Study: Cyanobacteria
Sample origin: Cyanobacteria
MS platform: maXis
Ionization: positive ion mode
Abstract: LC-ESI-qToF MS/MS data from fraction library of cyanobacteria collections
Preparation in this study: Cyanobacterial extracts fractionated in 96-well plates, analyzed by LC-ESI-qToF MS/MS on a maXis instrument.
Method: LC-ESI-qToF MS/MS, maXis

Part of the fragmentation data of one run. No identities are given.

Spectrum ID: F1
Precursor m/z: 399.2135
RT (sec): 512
m/z, intensity
137.092, 3
147.115, 4
281.227, 3
338.127, 5
339.286, 3
347.130, 5
356.147, 3
365.165, 3
382.329, 3
399.211, 100

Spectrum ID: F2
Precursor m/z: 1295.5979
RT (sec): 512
m/z, intensity
226.946, 8
317.016, 6
639.297, 7
659.290, 100
659.406, 7
660.289, 55
661.295, 20
664.512, 6
677.296, 7
1295.583, 17

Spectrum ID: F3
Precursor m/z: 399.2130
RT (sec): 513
m/z, intensity
138.093, 4
217.271, 3
334.370, 4
355.247, 5
356.139, 4
359.147, 4
397.229, 4
397.298, 4
397.381, 4
399.210, 100

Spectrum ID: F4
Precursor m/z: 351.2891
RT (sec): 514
m/z, intensity
157.119, 5
253.154, 4
313.298, 4
332.255, 5
333.304, 4
348.260, 8
348.777, 4
349.000, 4
349.182, 37
351.285, 100

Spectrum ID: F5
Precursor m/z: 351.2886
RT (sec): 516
m/z, intensity
147.109, 3
163.072, 4
179.107, 3
212.056, 4
313.283, 6
333.667, 4
335.309, 4
348.279, 4
349.180, 38
351.285, 100

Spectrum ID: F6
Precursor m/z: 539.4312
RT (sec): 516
m/z, intensity
144.078, 66
151.070, 61
199.026, 57
311.210, 100
348.260, 80
350.265, 58
441.259, 67
536.574, 87
537.339, 92
537.483, 58

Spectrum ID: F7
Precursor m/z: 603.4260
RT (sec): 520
m/z, intensity
197.082, 5
226.957, 5
253.232, 5
287.125, 5
301.202, 5
311.216, 8
562.372, 5
601.405, 9
601.468, 6
603.419, 100

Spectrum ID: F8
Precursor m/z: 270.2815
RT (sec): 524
m/z, intensity
119.082, 73
130.121, 60
153.157, 56
183.146, 66
225.219, 100
239.156, 57
244.088, 62
253.220, 64
268.116, 56
268.305, 60

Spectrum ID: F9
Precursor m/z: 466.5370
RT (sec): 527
m/z, intensity
173.080, 2
186.124, 2
197.121, 2
242.285, 3
277.163, 2
386.318, 2
434.288, 2
463.287, 4
463.775, 4
466.532, 100

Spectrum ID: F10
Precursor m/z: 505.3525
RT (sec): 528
m/z, intensity
196.105, 6
215.087, 7
235.092, 6
301.175, 6
311.198, 6
369.194, 6
495.284, 6
503.288, 7
503.379, 8
505.348, 100

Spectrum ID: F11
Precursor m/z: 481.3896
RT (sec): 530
m/z, intensity
95.086, 97
122.878, 100
153.086, 81
221.098, 80
281.247, 73
381.259, 84
412.312, 81
465.816, 73
478.772, 97
479.380, 78

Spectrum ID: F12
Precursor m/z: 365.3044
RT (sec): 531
m/z, intensity
90.989, 9
158.964, 11
222.857, 7
226.251, 9
226.952, 8
265.153, 8
286.297, 10
292.235, 8
363.158, 11
365.300, 100
